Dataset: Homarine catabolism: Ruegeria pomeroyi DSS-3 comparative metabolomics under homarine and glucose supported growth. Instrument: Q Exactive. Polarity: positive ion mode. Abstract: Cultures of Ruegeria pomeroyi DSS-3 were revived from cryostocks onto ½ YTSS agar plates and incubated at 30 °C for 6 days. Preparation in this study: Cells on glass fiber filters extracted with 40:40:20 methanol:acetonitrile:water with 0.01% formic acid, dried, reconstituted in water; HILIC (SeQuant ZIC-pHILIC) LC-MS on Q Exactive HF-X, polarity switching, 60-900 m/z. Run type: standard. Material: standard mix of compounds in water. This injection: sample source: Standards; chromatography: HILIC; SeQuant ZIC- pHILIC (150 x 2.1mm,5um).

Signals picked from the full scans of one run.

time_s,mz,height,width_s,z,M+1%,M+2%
491,114.066,7.1e5,4,-,-,-
491,163.098,6.8e5,5,-,-,-
491,123.055,5.8e5,4,-,-,-
491,87.092,5.5e5,5,-,-,-
491,109.076,5.1e5,4,-,-,-
491,99.056,5.1e5,4,-,-,-
491,126.066,4.6e5,4,-,-,-
491,125.071,4.5e5,4,-,-,-
491,196.108,4.5e5,4,-,-,-
491,126.103,4.4e5,7,-,-,-
491,252.109,4.3e5,4,-,-,-
491,125.082,3.7e5,4,-,-,-
491,166.098,3.5e5,6,-,-,-
491,170.092,3.4e5,7,-,-,-
491,152.082,3.4e5,7,-,-,-
491,139.087,3.1e5,8,-,-,-
491,202.109,3.1e5,5,-,-,-
491,113.071,3.1e5,4,-,-,-
491,85.077,3.0e5,4,-,-,-
491,184.064,2.9e5,4,-,-,-
491,206.103,2.9e5,4,-,-,-
491,84.045,2.7e5,4,-,-,-
491,127.087,2.7e5,4,-,-,-
491,108.056,2.6e5,7,-,-,-
491,306.118,2.5e5,4,-,-,-
493,148.097,1.0e7,18,1,7,-
493,130.086,1.0e6,18,1,7,-
493,84.081,2.8e5,18,-,-,-
495,118.065,3.9e5,5,-,-,-
497,73.077,4.5e6,4,-,-,-
497,98.072,3.6e6,4,-,-,-
497,101.071,3.4e6,4,-,-,-
497,179.005,2.3e6,4,1,6,-
497,112.087,2.1e6,4,-,-,-
497,97.077,1.6e6,4,-,-,-
497,232.154,9.3e5,7,-,-,-
497,140.082,9.1e5,4,-,-,-
497,143.082,8.6e5,8,-,-,-
497,166.123,8.2e5,4,-,-,-
497,139.050,7.8e5,4,-,-,-
497,87.092,7.6e5,4,-,-,-
497,124.087,6.7e5,4,-,-,-
497,85.077,6.5e5,4,-,-,-
497,110.072,6.5e5,4,-,-,-
497,218.139,6.4e5,4,-,-,-
497,102.067,6.3e5,6,-,-,-
497,122.072,5.9e5,4,-,-,-
497,114.067,5.6e5,4,-,-,-
497,89.072,5.0e5,5,-,-,-
497,151.098,4.7e5,6,-,-,-
497,252.109,3.9e5,4,-,-,-
497,111.092,3.4e5,4,-,-,-
497,84.056,3.3e5,4,-,-,-
497,117.066,3.1e5,5,-,-,-
497,102.055,2.9e5,4,-,-,-
497,126.066,2.8e5,4,-,-,-
497,103.087,2.7e5,4,-,-,-
497,145.097,2.7e5,4,-,-,-
497,306.118,2.5e5,4,-,-,-
499,138.055,2.0e7,14,1,8,-
499,72.081,3.3e6,16,-,-,-
500,118.086,1.4e7,20,1,5,1
501,98.072,8.4e5,3,-,-,-
501,112.087,7.8e5,3,-,-,-
501,97.077,7.6e5,3,-,-,-
501,140.082,4.4e5,3,-,-,-
501,166.123,4.4e5,3,-,-,-
501,110.072,3.8e5,3,-,-,-
501,122.071,3.8e5,3,-,-,-
501,139.050,3.5e5,5,-,-,-
501,218.139,3.3e5,4,-,-,-
501,124.087,3.2e5,3,-,-,-
505,104.071,5.7e7,16,1,0,-
506,232.118,4.2e6,22,1,11,1
506,105.074,2.5e6,15,1,2,-
508,98.072,3.9e6,4,-,-,-
508,179.005,3.5e6,4,1,5,-
508,204.123,2.8e6,4,1,7,-
508,112.087,2.7e6,4,-,-,-
508,97.076,2.5e6,4,-,-,-
508,73.077,2.3e6,4,-,-,-
508,101.071,1.9e6,4,-,-,-
508,140.082,1.4e6,4,-,-,-
508,232.154,1.4e6,7,-,-,-
508,166.123,1.3e6,4,-,-,-
508,110.072,1.1e6,4,-,-,-
508,124.087,1.1e6,4,-,-,-
508,218.139,9.5e5,4,-,-,-
508,122.071,8.5e5,4,-,-,-
508,139.050,8.4e5,4,-,-,-
508,136.087,7.8e5,7,-,-,-
508,114.066,7.5e5,4,-,-,-
508,151.098,7.1e5,8,-,-,-
508,87.092,7.1e5,4,-,-,-
508,111.092,5.0e5,5,-,-,-
508,95.061,5.0e5,4,-,-,-
508,85.077,5.0e5,4,-,-,-
508,144.102,4.8e5,4,-,-,-
508,252.109,4.6e5,4,-,-,-
508,126.066,3.9e5,5,-,-,-
